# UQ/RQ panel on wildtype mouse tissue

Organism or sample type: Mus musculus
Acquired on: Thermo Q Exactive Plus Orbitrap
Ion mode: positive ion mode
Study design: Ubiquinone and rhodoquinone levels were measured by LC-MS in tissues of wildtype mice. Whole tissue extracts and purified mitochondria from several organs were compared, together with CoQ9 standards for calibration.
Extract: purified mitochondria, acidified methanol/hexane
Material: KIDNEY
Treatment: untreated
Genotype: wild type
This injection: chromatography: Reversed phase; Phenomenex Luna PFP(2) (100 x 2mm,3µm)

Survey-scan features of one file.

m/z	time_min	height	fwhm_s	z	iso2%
800.553	1.68	4.0e4	4	-	-
945.485	1.68	4.3e4	8	-	-
890.593	1.69	1.4e5	88	-	-
802.569	1.69	7.4e4	3	-	-
824.462	1.69	4.7e4	7	-	-
826.462	1.69	4.6e4	3	-	-
908.620	1.69	8.4e4	4	-	-
854.581	1.69	5.8e4	2	-	-
895.522	1.69	4.6e4	9	-	-
944.484	1.69	6.0e4	15	-	-
850.489	1.69	5.7e4	7	-	-
882.504	1.69	5.2e4	1	-	-
809.519	1.70	1.3e5	2	-	-
894.526	1.70	4.3e4	6	-	-
896.521	1.71	4.2e4	2	-	-
943.486	1.71	6.1e4	53	-	-
692.541	1.71	4.1e4	4	-	-
869.475	1.71	5.7e4	16	1	-
803.551	1.71	4.7e4	2	-	-
787.514	1.71	4.2e4	2	-	-
927.523	1.71	5.6e4	11	-	-
825.466	1.72	4.9e4	4	-	-
866.451	1.72	4.5e4	11	-	-
860.511	1.73	8.0e4	14	-	-
958.527	1.73	4.8e4	17	-	-
874.501	1.73	4.5e4	3	-	-
931.603	1.73	4.7e4	5	-	-
926.527	1.74	5.2e4	57	-	-
787.521	1.74	4.6e4	2	-	-
949.518	1.74	4.6e4	12	-	-
852.515	1.74	1.0e5	17	-	-
854.580	1.74	5.4e4	5	1	-
927.529	1.74	4.7e4	1	-	-
853.527	1.75	6.4e4	1	-	-
802.560	1.76	7.7e4	19	-	-
927.520	1.76	5.6e4	1	-	-
833.598	1.76	4.5e4	1	-	-
931.602	1.76	4.3e4	1	-	-
800.553	1.76	4.5e4	2	-	-
692.548	1.76	4.1e4	1	-	-
868.483	1.77	8.6e4	18	-	-
903.586	1.77	5.0e4	13	-	-
894.529	1.77	4.5e4	24	-	-
882.479	1.77	6.5e4	17	-	-
853.534	1.77	4.7e4	2	-	-
882.502	1.77	5.0e4	1	-	-
762.525	1.77	4.5e4	4	-	-
787.538	1.77	3.9e4	1	-	-
833.587	1.78	5.6e4	4	-	-
927.524	1.78	5.6e4	19	-	-
878.587	1.78	4.4e4	3	-	-
949.517	1.78	4.5e4	5	-	-
853.521	1.79	4.4e4	2	-	-
816.710	1.80	8.1e4	10	-	-
800.550	1.80	3.9e4	3	-	-
787.519	1.80	4.7e4	1	-	-
861.531	1.80	4.5e4	2	-	-
792.896	1.80	5.3e4	4	-	-
931.578	1.81	4.3e4	1	-	-
854.584	1.81	5.6e4	4	-	-
803.549	1.82	4.3e4	6	-	-
858.527	1.82	8.0e4	16	-	-
878.575	1.82	4.7e4	2	-	-
935.536	1.82	4.4e4	8	-	-
731.598	1.83	5.8e4	11	-	-
705.564	1.84	4.1e4	10	-	-
787.519	1.84	4.5e4	2	-	-
931.601	1.84	3.9e4	1	-	-
882.500	1.84	5.1e4	1	-	-
874.512	1.84	4.3e4	2	-	-
850.484	1.84	4.7e4	12	-	-
944.490	1.84	4.6e4	10	-	-
762.529	1.84	4.2e4	1	-	-
692.540	1.84	3.9e4	2	-	-
908.620	1.85	9.2e4	12	-	-
611.541	1.87	9.3e4	83	-	-
787.517	1.87	5.0e4	4	-	-
811.533	1.87	1.3e5	78	-	-
853.533	1.87	4.4e4	3	-	-
692.538	1.88	4.0e4	1	-	-
878.583	1.88	3.9e4	2	-	-
853.528	1.89	4.8e4	1	-	-
816.721	1.89	6.7e4	2	-	-
854.572	1.90	5.1e4	1	-	-
882.501	1.90	5.0e4	10	-	-
762.507	1.90	5.2e4	8	-	-
731.588	1.91	5.6e4	1	-	-
816.708	1.91	7.4e4	1	-	-
762.530	1.91	4.5e4	1	-	-
761.579	1.91	4.0e4	1	-	-
822.600	1.92	5.2e4	12	-	-
854.581	1.92	5.8e4	8	-	-
816.720	1.93	6.8e4	1	-	-
864.602	1.94	5.7e4	9	-	-
822.597	1.94	4.7e4	1	-	-
853.529	1.94	4.2e4	2	-	-
878.583	1.94	4.2e4	2	-	-
787.518	1.94	4.3e4	2	-	-
866.450	1.94	4.7e4	5	-	-
822.622	1.95	5.6e4	1	-	-
